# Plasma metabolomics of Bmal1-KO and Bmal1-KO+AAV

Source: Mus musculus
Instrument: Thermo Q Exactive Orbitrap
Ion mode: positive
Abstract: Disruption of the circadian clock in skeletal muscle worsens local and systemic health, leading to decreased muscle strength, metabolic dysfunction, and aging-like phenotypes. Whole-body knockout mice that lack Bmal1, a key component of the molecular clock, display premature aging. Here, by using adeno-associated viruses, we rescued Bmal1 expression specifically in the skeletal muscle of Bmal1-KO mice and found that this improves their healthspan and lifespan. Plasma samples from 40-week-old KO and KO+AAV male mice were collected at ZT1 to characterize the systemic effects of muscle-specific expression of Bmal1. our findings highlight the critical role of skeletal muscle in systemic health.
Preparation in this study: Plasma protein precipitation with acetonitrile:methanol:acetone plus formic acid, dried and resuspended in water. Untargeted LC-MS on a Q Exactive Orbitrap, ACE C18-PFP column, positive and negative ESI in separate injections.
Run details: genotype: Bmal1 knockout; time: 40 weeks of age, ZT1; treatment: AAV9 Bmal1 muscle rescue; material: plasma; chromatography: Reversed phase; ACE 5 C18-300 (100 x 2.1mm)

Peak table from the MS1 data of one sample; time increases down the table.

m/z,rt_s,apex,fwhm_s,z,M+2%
231.034,158,1.6e5,3,-,-
75.031,158,2.5e5,1,-,-
83.061,158,2.4e5,11,-,-
136.021,158,1.3e5,3,-,-
99.044,158,2.8e5,144,-,-
81.070,158,1.3e5,2,-,-
216.054,159,1.6e5,2,-,-
87.094,159,3.8e5,5,-,-
81.521,159,1.2e5,2,-,-
84.081,159,6.4e5,22,-,-
137.118,159,6.4e5,5,-,-
75.031,159,3.0e5,1,-,-
160.104,159,2.6e5,4,-,-
117.091,159,1.7e5,172,-,-
85.065,159,1.5e5,2,-,-
73.029,159,1.9e5,2,-,-
88.076,159,1.3e5,41,-,-
176.065,159,4.7e5,6,-,-
263.195,159,4.0e5,3,-,-
89.060,160,2.0e5,45,-,-
75.031,160,3.2e5,2,-,-
285.178,160,2.7e5,4,-,-
135.109,160,1.4e5,2,-,-
170.058,160,2.5e5,3,-,-
90.110,160,1.3e5,3,-,-
123.117,160,1.6e5,190,-,-
139.003,160,1.0e5,3,-,-
432.236,160,1.7e5,4,-,-
203.052,161,1.4e5,4,-,-
127.112,161,2.5e5,311,-,-
113.060,161,1.8e5,113,-,-
129.092,161,1.3e5,2,-,-
87.044,162,5.5e5,3,-,-
75.031,162,2.0e5,1,-,-
99.081,162,2.8e5,147,-,-
111.117,162,2.2e5,296,-,-
70.013,162,2.0e5,5,-,-
279.158,162,1.1e5,53,-,-
173.044,162,1.0e5,1,-,-
213.036,163,1.7e5,3,-,-
